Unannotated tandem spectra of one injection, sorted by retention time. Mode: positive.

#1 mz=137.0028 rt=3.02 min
95.0095	100
95.9992	53
86.9922	50
104.0147	41
77.9874	34
86.0041	27
116.0053	20
87.9973	10
125.0103	9
86.9750	7
99.0047	7
97.0024	7
77.0005	6
134.9794	6
74.0116	5
87.9247	4
105.0078	4
117.9953	4
90.9502	3
108.0090	3
113.9581	3
80.0120	3

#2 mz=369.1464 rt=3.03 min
369.1467	100
351.1399	34
232.9504	20
163.0394	20
172.9573	16
135.0440	15
336.1234	14
188.9671	14
254.0696	14
267.1079	13
190.9670	13
230.9593	11
176.9900	11
152.9463	11
323.1364	11
333.1243	10
309.1237	10
290.9940	9
340.0981	9
248.9688	9
189.1661	8
208.0840	8
265.1068	8
213.0065	8
257.0946	8
310.1964	7
293.0851	7
74.9280	7

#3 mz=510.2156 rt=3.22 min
423.0840	100
279.0382	22
272.0692	22
421.1834	21
189.0059	20
471.2046	18
281.2246	17
424.0874	17
309.0477	16
321.0533	16
412.1812	15
412.6802	14
237.0337	11
219.0177	10
129.0770	9
472.2097	8
137.1290	8
471.7169	8
191.0463	7
255.0147	7
157.1059	7
93.0699	7
291.0399	7
149.1354	6
171.1207	6
147.1153	6
403.1812	6
203.0240	6

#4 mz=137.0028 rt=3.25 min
95.9998	100
86.9933	95
95.0077	94
104.0147	58
77.9885	48
116.0066	22
86.0012	20
125.0082	14
77.0009	11
74.0132	11
103.9230	10
109.9875	9
78.0104	7
97.0031	7
118.9506	6
100.9826	6
107.9899	5
108.9815	5
80.0114	5
108.0123	5
95.9741	4
99.0083	4
87.9966	3
79.0216	3
102.9523	3

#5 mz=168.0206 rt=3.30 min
100.0023	100
108.0163	70
138.0194	65
101.9990	64
109.0082	42
111.0044	41
100.9912	35
101.0074	22
91.9855	20
110.0104	15
78.0142	12
120.9805	12
138.9902	12
139.9922	10
92.9902	9
87.0179	9
139.0154	8
78.9995	7
92.9746	7
107.9958	6
117.0189	6
97.9919	5
105.0424	5
153.0693	5
155.0298	5
80.9911	5
96.0272	5
95.0172	4

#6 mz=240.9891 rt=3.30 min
84.9581	100
180.9845	64
102.9675	26
162.9737	25
171.9605	13
135.0441	10
178.0836	9
85.9448	9
201.0017	9
85.0666	8
165.9581	8
157.0962	8
198.9899	7
105.0414	7
180.0698	7
120.9776	7
83.0537	7
138.9901	7
91.0508	6
113.0571	6
167.9749	6
141.0549	5
95.0460	5
194.9709	5

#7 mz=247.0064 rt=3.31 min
159.0063	100
187.0042	86
140.9974	50
143.9855	39
186.9263	38
143.0130	36
153.8923	27
125.0000	26
171.9070	17
168.9974	9
135.9313	9
160.0132	9
142.9798	7
125.9771	7
78.9992	6
171.9770	6
107.0017	5
80.9909	5
168.9198	5
127.9866	5
75.9725	5
142.0056	4
157.0102	4
153.9723	4
161.0159	4
109.9758	4
189.9129	4
201.0439	4

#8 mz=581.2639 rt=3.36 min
542.2601	100
279.0392	100
340.1549	49
237.0291	42
542.7637	40
281.2280	36
321.0509	35
159.1185	23
261.0287	22
340.6570	18
200.0467	17
543.2588	17
331.6520	16
219.0170	16
243.1221	16
331.1491	13
83.0498	13
143.0721	12
177.0057	11
533.7524	11
201.0094	11
255.0358	10
157.0997	10
285.0661	9
280.0421	8
145.1034	8
385.1199	8
161.1342	7

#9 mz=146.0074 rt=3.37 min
104.0117	100
95.0104	89
86.0041	80
134.9168	67
108.9596	63
116.0055	59
136.9160	54
90.9436	48
118.9731	46
97.0008	45
91.9776	43
100.9427	40
108.0071	38
118.9097	37
85.0692	37
72.9371	37
95.9974	34
71.9314	31
75.9352	31
76.9978	30
135.9295	27
124.9846	27
72.9879	25
78.9927	24
137.9301	23
139.9226	21
117.9114	21
86.9936	20

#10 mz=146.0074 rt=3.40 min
95.0112	100
96.0000	47
116.9098	33
104.0126	29
108.9642	24
72.9366	22
135.9168	17
86.9919	15
80.0406	14
88.9480	13
89.9715	13
137.9241	13
90.9495	13
126.9662	12
73.9383	11
136.9256	11
106.9241	10
123.9656	8
134.9211	7

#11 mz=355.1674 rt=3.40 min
355.1670	100
311.1022	14
326.1280	8
323.1381	6
269.0935	6
283.1104	6
312.1089	4
327.1714	3
297.0849	3
298.1333	3
284.1146	3
325.1229	3
281.1317	3
310.1415	3
270.0991	3
293.1004	2
309.1580	2
297.1275	2
298.0899	2
308.1178	2
255.1169	2
241.0977	2
242.1025	2
281.0957	2
270.1389	2
299.1400	2
312.1467	2
267.1161	2

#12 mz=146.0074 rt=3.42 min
95.0110	100
104.0159	61
86.9928	57
90.9498	51
95.9939	35
134.9195	27
86.0083	24
86.9149	18
133.9166	15
77.9841	14
106.9229	13
76.9881	13
72.9311	12
118.0595	12
108.9411	11
125.0101	11
79.0222	11
113.0178	11
116.0043	11
129.9737	10
104.9099	9
108.9587	9
94.9746	9
105.9146	8
99.9354	8
107.9504	7
94.9022	7
78.0158	7

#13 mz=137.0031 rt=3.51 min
95.9997	100
95.0090	90
86.9924	69
86.0048	43
104.0166	40
116.0037	10
87.9966	10
97.0069	9
120.9632	9
107.9881	8
87.9304	7
77.9848	7
76.9981	6
95.0855	6
126.0127	5
99.0021	5
78.0124	5
102.9552	5
100.0031	4
125.0056	4
129.0085	4
69.9877	4
80.0109	4
102.9301	4

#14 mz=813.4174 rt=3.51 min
813.4214	100
795.4100	54
796.4153	26
777.4048	7
571.2382	3
553.2231	3
751.4254	3
797.4144	3
778.4162	3
572.2414	2

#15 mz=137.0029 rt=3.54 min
95.0088	100
96.0002	77
86.9921	73
104.0146	35
86.0033	26
77.9871	25
116.0070	18
97.0031	11
102.9533	7
87.9283	6
77.0024	5
87.9991	5
108.0109	4
116.1162	3
80.9892	3
93.0499	3
99.0042	3

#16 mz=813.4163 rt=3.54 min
813.4208	100
795.4127	41
796.4146	19
777.3992	4
795.3557	4
571.2351	4
797.4086	4
751.4235	3
437.1857	2
553.1979	2
795.3154	2
796.3242	1
191.0689	1
527.2361	1
297.0761	1
690.5124	1
767.4102	1
777.3215	1

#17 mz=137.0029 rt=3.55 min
95.0099	100
86.9937	80
96.0000	66
116.0097	37
86.0025	35
104.0132	33
120.9649	11
87.9282	9
74.0143	7
118.9457	6
78.9798	6
97.9945	5
105.0021	5
116.9944	5
125.0144	5
77.9841	5
87.9928	5
80.0235	4
119.9217	4
102.9509	4
86.9569	4
86.0900	3
86.0250	3
78.0059	3

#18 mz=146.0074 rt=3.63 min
95.0091	100
134.9223	61
86.0036	54
86.9927	52
77.9870	49
133.9238	38
104.0144	37
118.9889	34
90.9491	33
123.0426	33
97.0043	25
106.9260	24
108.9604	24
99.0095	19
72.9402	19
100.9367	18
75.9456	17
116.0065	17
89.9409	17
71.0071	16
87.9280	16
125.0085	16
126.9732	16
91.9480	15
95.9630	15
116.8997	12
70.9539	11
81.0163	9

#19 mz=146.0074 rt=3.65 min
104.0166	100
95.0106	88
96.0003	71
86.9920	64
134.9198	21
116.0079	16
116.9120	13
86.0091	9
133.9108	8
104.9968	8
72.9383	8
79.0204	8
118.9731	7
70.9499	7
103.9963	6
88.9153	6
120.9204	5
108.9435	5
71.9150	5
137.9301	4
78.0138	4

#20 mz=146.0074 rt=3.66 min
95.0097	100
86.0034	71
134.9173	57
90.9489	53
94.9879	32
136.9196	30
99.0057	23
116.0078	21
77.9871	20
87.9292	20
95.9983	20
93.9901	20
105.0061	19
80.0130	18
118.9061	17
97.0083	12
103.9655	12
78.9777	12
119.9200	12
108.9562	11
108.9189	11
102.9508	11
138.9536	10
86.9906	10
71.9296	9
118.9413	9
142.9430	7
120.0008	6

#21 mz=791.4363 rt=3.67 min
773.4287	100
774.4306	60
307.0615	60
513.2309	48
387.2194	47
531.2406	39
549.2522	39
297.0758	32
755.4213	23
325.0727	19
281.0822	19
503.2451	17
187.1473	17
163.0397	16
133.1032	15
309.0771	15
532.2395	15
737.4066	15
388.2182	14
719.4047	14
177.1631	13
514.2335	13
550.2556	12
189.1645	11
485.2338	10
487.2526	10
269.0811	10
308.0673	9

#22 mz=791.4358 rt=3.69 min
773.4333	100
307.0614	82
387.2184	76
513.2331	49
549.2502	48
163.0406	41
325.0724	37
531.2413	34
297.0754	33
774.4400	33
187.1485	23
388.2198	21
205.1595	20
755.4178	18
737.3918	17
308.0654	16
485.2334	16
149.1322	16
514.2357	16
550.2610	14
279.0606	14
281.0775	13
309.0759	13
532.2512	12
133.1000	11
295.0586	11
269.0788	11
533.2527	10

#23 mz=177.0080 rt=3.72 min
95.0088	100
104.0143	69
96.0035	58
86.0034	40
116.0065	26
117.0020	21
97.0021	21
86.9995	20
87.9961	16
146.0097	15
147.0123	12
126.0101	12
76.9996	12
117.9987	11
105.0107	11
110.9875	10
91.0589	9
106.0131	9
108.9972	8
125.0102	7
139.0038	6
91.0382	4
97.0761	4
94.0085	4

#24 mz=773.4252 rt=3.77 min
387.2188	100
163.0390	28
388.2210	22
187.1489	8
351.1977	4
773.4288	3

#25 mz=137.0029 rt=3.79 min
95.0089	100
86.9929	86
96.0000	72
104.0148	51
77.9871	26
86.0025	20
116.0070	11
97.0044	11
79.0206	9
108.0148	6
87.9277	6
118.9932	6
120.0064	6
105.0143	5
100.9906	5
76.9982	4
82.0060	4
120.9640	4
74.0037	4
96.9363	3
77.9017	3

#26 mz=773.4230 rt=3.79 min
387.2202	100
163.0395	33
388.2210	21
187.1503	9
773.4298	8
307.0632	3
755.4179	3

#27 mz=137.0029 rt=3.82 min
104.0142	100
95.9991	92
95.0084	62
77.9869	43
86.0035	43
86.9926	34
97.0012	20
87.9956	19
86.9781	14
116.0072	13
79.0200	10
91.9860	8
74.0141	8
125.0051	7
80.9514	7
107.9671	7
87.0440	6
95.9784	5
76.9980	5
98.9867	5
78.9914	5
92.9843	4
88.9143	4
100.9857	4
75.9687	3

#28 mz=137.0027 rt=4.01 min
86.9930	100
95.0101	97
96.0000	34
86.0040	24
77.9877	11
104.0134	11
99.0066	7
118.0016	6
85.9876	6
117.0070	6
116.0105	5
105.0126	5
76.9990	5
90.9082	4
125.0114	4

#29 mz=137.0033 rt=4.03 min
95.9971	100
95.0097	81
86.9925	70
104.0143	54
86.0005	41
77.9868	33
87.9261	13
86.0176	13
96.9778	10
88.9909	6
116.0073	6
99.0031	6
102.9547	4

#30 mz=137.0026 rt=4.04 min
95.0099	100
104.0146	51
95.9989	50
86.0041	32
86.9932	28
77.9873	21
79.0202	19
109.9888	9
100.9920	8
87.0200	8
75.0140	7
87.9934	7
108.0082	7
98.0530	6
120.9589	6
97.0067	6
125.0103	6
102.9523	5

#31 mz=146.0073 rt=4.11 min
95.0091	100
86.0020	57
95.9991	47
87.9932	42
99.0063	39
76.9984	36
77.9856	26
81.9942	23
107.9509	23
86.9924	22
92.9416	18
86.8921	18
79.0102	18
120.0037	16
119.9284	16
134.9173	9

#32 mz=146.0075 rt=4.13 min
104.0141	100
95.0095	92
86.9939	77
95.9972	66
86.0021	42
90.9479	36
126.9755	30
134.9194	19
71.9183	19
77.9873	16
122.9610	14

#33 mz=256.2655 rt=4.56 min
256.2651	100
133.9525	10
116.1069	8
102.0920	8
196.9157	7
88.0614	7
118.9668	7
174.9185	7
81.0680	7
79.0181	6
79.0546	6
159.8940	6
170.9623	5
101.9520	5
149.9459	5
192.9203	4
170.9350	4
140.9234	4
207.0145	4
135.1663	3
135.1301	2

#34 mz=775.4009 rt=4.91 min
775.4055	100
591.2916	2
407.1845	2
199.1345	1
125.0941	1
592.3161	1

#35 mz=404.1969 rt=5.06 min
93.0698	100
242.0470	99
404.1959	92
125.0626	72
161.0185	52
173.0127	50
241.0379	47
256.0606	43
140.9837	43
163.0075	38
107.0887	35
105.0461	33
79.0540	31
211.0701	29
143.0701	28
157.0006	26
159.0090	25
158.9925	24
259.0432	24
209.0142	22
243.0289	21
244.0365	21
97.0641	21
142.9930	19
169.0188	19
223.9883	19
130.9966	18
83.0475	18

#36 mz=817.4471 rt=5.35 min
817.4529	100
619.3289	4
435.2166	2
421.2014	1
620.3578	1
620.3230	1
634.3353	1

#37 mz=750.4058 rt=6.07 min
709.3841	100
711.3846	36
710.3882	32
693.3519	15
694.3527	7
695.3501	4
333.0687	4
712.3867	4
387.2113	4
331.1445	4

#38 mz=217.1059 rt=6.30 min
217.1034	100
82.9489	14
153.9358	13
120.9235	8
80.9489	7
122.9429	7
170.9466	7
121.9669	4

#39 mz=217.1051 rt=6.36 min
217.1067	100
80.9466	19
92.9525	12
153.9364	12
121.0070	11
171.9492	10
138.9167	8
135.9238	5

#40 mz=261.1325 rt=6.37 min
261.1311	100
170.9933	15
156.9633	15
194.0133	10
133.0961	9
210.8885	8
116.9722	8
152.9856	7
92.9491	6
235.0899	6
124.9365	6
91.0536	6
147.0769	6
154.9447	5
131.0487	5
189.0918	5
132.0577	5
230.8603	5
176.1082	4
105.0342	4
182.9457	4
176.0604	4
184.9720	4
243.8846	4
147.0443	4
246.0774	4
150.0931	4
81.0183	4

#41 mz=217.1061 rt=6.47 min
217.1033	100
80.9456	23
149.1066	12
104.9525	9
103.9498	5
94.8835	5

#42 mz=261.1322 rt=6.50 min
261.1318	100
194.0107	12
105.0694	9
256.8866	7
147.0407	5
210.8850	5
206.1151	5
147.0788	4
151.0777	4
119.0898	4
162.9765	4
228.8899	4
152.9507	4
243.9676	4
107.0844	3
177.0837	3
110.9502	3
130.0887	3
144.0836	3
117.9497	3
149.0635	3
115.9617	3
143.0858	3
164.1012	2
202.9523	2
192.9108	2
124.9373	2
158.0727	2

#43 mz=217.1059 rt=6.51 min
217.1051	100
80.9456	32
204.8648	11
153.9392	10
148.9853	9
116.9672	5

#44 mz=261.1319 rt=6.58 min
261.1324	100
176.0021	10
115.9615	7
233.0007	5
152.9883	4
185.0833	4
81.0135	4
180.9877	4
109.0507	4
135.0077	4
74.9366	4
159.0804	4
131.0484	3
170.9935	3
156.9750	3
224.9557	3
155.0617	3
161.0904	3
203.1081	2
210.8826	2
93.9547	2
92.9533	2
121.0524	2
115.9465	2
105.0463	2
132.9147	2
215.0804	1

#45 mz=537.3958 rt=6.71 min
537.3961	100
282.2801	18
281.2954	2
310.3284	2
369.0140	2
426.9639	2
283.2798	2
90.9769	1
184.9771	1
243.8602	1
318.7929	1
435.1989	1
522.2762	1
370.2024	1
406.9961	1
378.8300	1
204.0677	1
253.1048	1
208.0030	1
368.2053	1
383.7571	1
253.8231	1
276.1863	1
226.9474	1
132.9872	1
531.7404	1
300.3096	1
403.2374	1

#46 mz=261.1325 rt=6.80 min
261.1331	100
170.9959	10
154.9447	9
81.0696	5
147.0655	5
133.0735	4
228.9087	4
233.8966	4
143.0639	4
155.0598	4
133.9196	3
237.9966	3
176.0010	3
179.1083	3
217.1573	3
129.0495	3
116.9728	3
111.9985	2
256.8886	2

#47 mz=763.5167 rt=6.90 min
101.0713	100
102.1287	18
685.4494	13
102.0768	8
686.4474	5
763.5172	5
181.1159	3

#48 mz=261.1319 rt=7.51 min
261.1305	100
189.0884	12
152.9813	8
251.9178	8
245.0673	7
121.0644	6
194.0190	6
233.9058	6
144.0573	5
145.0639	5
176.1123	4
214.9848	4
220.1656	4
105.0449	3
131.0528	3
166.9566	3
193.0070	3
162.9438	3
238.8719	3
238.0020	3
217.8650	3
231.8610	3
144.9775	2
147.1893	2
206.1156	2
245.1599	2

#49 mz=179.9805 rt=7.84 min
101.9492	100
79.0242	51
135.9593	45
95.9725	41
120.9297	39
136.9534	35
134.9849	34
71.9530	30
119.9607	30
153.9580	27
154.9678	26
138.9314	24
102.9184	21
116.9716	17
121.9367	17
137.9467	17
111.9761	16
130.9607	16
170.9647	16
129.9766	16
124.0046	15
174.9903	13
118.9684	13
102.9646	13
101.8971	13
93.9544	12
124.9374	12
120.0545	12

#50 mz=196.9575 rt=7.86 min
134.9570	100
150.9531	26
101.9521	22
152.9703	22
102.9305	19
92.9505	18
134.9210	18
138.9518	17
137.9727	15
103.9575	15
94.9428	13
90.9455	13
181.8837	13
132.9015	13
173.9584	12
88.9064	12
74.9721	12
69.9323	12
137.0165	12
137.9439	11
119.9353	11
146.9866	11
71.9292	10
106.9882	10
174.9581	9
168.9626	9
108.9539	9
143.0085	8

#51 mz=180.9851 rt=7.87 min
136.9538	100
84.9593	91
152.9507	83
79.0211	69
143.9839	43
159.0079	36
72.9367	35
156.9459	27
170.9612	25
90.9474	23
108.9560	23
154.9653	23
102.9721	21
131.9777	20
95.9743	18
153.9629	18
121.9350	17
148.9612	17
97.9678	16
119.9583	15
180.9864	13
102.9121	12
152.8793	12
169.9483	11
167.9533	11
73.9465	11
111.9698	11
120.9835	11

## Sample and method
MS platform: Maxis II HD Bruker q-TOF
Study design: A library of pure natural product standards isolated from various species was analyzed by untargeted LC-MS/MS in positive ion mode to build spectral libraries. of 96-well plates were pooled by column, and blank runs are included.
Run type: standard
Title: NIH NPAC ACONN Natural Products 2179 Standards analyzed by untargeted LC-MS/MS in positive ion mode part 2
